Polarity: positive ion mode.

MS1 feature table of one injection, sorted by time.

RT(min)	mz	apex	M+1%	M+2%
3.38	741.750	6.6e3	79	-
3.38	482.515	6.3e3	86	-
3.38	524.260	6.1e3	-	-
3.38	365.884	5.7e3	-	-
3.38	796.346	5.2e3	-	-
3.38	614.831	7.3e3	58	-
3.39	446.273	1.1e4	25	-
3.39	664.362	7.6e3	-	-
3.39	694.853	5.8e3	-	-
3.41	427.676	6.1e3	-	-
3.42	473.274	1.1e4	50	-
3.42	721.383	1.1e4	69	-
3.42	654.336	5.8e3	39	-
3.43	203.064	1.5e4	14	-
3.43	542.719	1.2e4	46	-
3.43	388.193	8.4e3	48	-
3.43	272.936	8.0e3	-	-
3.43	523.743	7.4e3	25	-
3.43	218.151	5.7e3	-	-
3.44	842.597	9.0e3	-	-
3.44	842.401	7.2e3	-	-
3.44	842.798	7.0e3	-	-
3.44	805.186	5.4e3	-	-
3.44	637.866	3.1e4	113	-
3.46	638.020	2.3e4	152	-
3.46	638.683	1.3e4	-	-
3.46	444.258	6.3e3	-	-
3.46	716.379	5.8e3	101	-
3.46	522.809	4.2e4	55	-
3.46	361.527	5.3e3	62	-
3.47	239.969	8.5e3	-	-
3.47	648.539	6.3e3	-	-
3.47	648.743	5.3e3	-	-
3.48	239.966	8.4e3	-	-
3.48	251.117	7.8e3	-	-
3.48	627.141	6.6e3	-	-
3.48	548.913	5.7e3	-	-
3.48	549.111	5.2e3	-	-
3.48	304.247	9.8e3	-	-
3.48	626.937	7.5e3	-	-
3.48	376.125	6.1e3	-	-
3.49	682.693	1.8e4	111	-
3.49	654.860	8.5e3	74	-
3.52	241.978	3.1e4	-	-
3.52	316.051	1.6e4	-	-
3.52	188.918	1.3e4	-	-
3.52	318.875	1.1e4	-	-
3.52	259.989	6.2e3	-	-
3.52	390.139	1.2e4	24	33
3.52	771.419	5.4e3	-	-
3.53	255.942	1.3e4	-	-
3.53	622.923	8.0e3	-	-
3.54	171.148	3.7e4	9	-
3.55	712.048	3.9e4	116	-
3.55	551.786	1.5e4	62	-
3.55	544.028	7.0e3	-	-
3.55	543.777	5.6e3	-	-
3.56	678.572	1.4e4	-	-
3.56	847.961	1.2e4	65	-
3.56	848.212	1.1e4	-	-
3.56	678.976	9.2e3	-	-
3.56	689.629	8.7e3	135	-
3.56	847.708	6.0e3	63	-
3.56	236.999	5.8e3	-	-
3.56	563.308	5.7e3	78	-
3.56	631.310	5.2e3	40	-
3.56	689.875	1.5e4	45	-
3.56	678.774	1.2e4	-	-
3.56	563.551	6.8e3	36	-
3.57	779.735	1.0e4	71	-
3.57	563.558	6.5e3	37	-
3.58	599.076	2.2e4	39	-
3.58	598.824	1.6e4	101	-
3.58	798.092	7.8e3	131	-
3.59	715.387	1.6e4	-	-
3.59	715.064	1.2e4	37	-
3.59	715.730	9.5e3	-	-
3.59	165.046	7.1e3	-	-
3.60	476.905	1.5e4	77	-
3.60	695.882	2.7e4	72	-
3.60	714.855	1.3e4	32	-
3.60	706.871	1.2e4	80	-
3.60	613.340	9.1e3	63	-
3.61	126.991	5.2e3	-	-
3.62	295.048	5.3e3	-	-
3.62	149.059	1.6e4	9	-
3.63	862.094	2.2e4	-	-
3.63	861.426	1.7e4	71	-
3.63	525.049	1.0e4	-	-
3.63	655.813	7.6e3	128	-
3.63	656.065	1.0e4	51	-
3.63	525.251	7.5e3	-	-
3.63	524.852	7.0e3	-	-
3.63	312.152	5.6e3	-	-
3.63	167.549	5.2e3	-	-
3.63	862.770	5.2e3	-	-
3.64	591.316	1.7e4	-	-
3.64	596.917	8.1e3	-	-
3.64	525.260	6.5e3	-	-
3.64	745.634	6.2e3	128	-
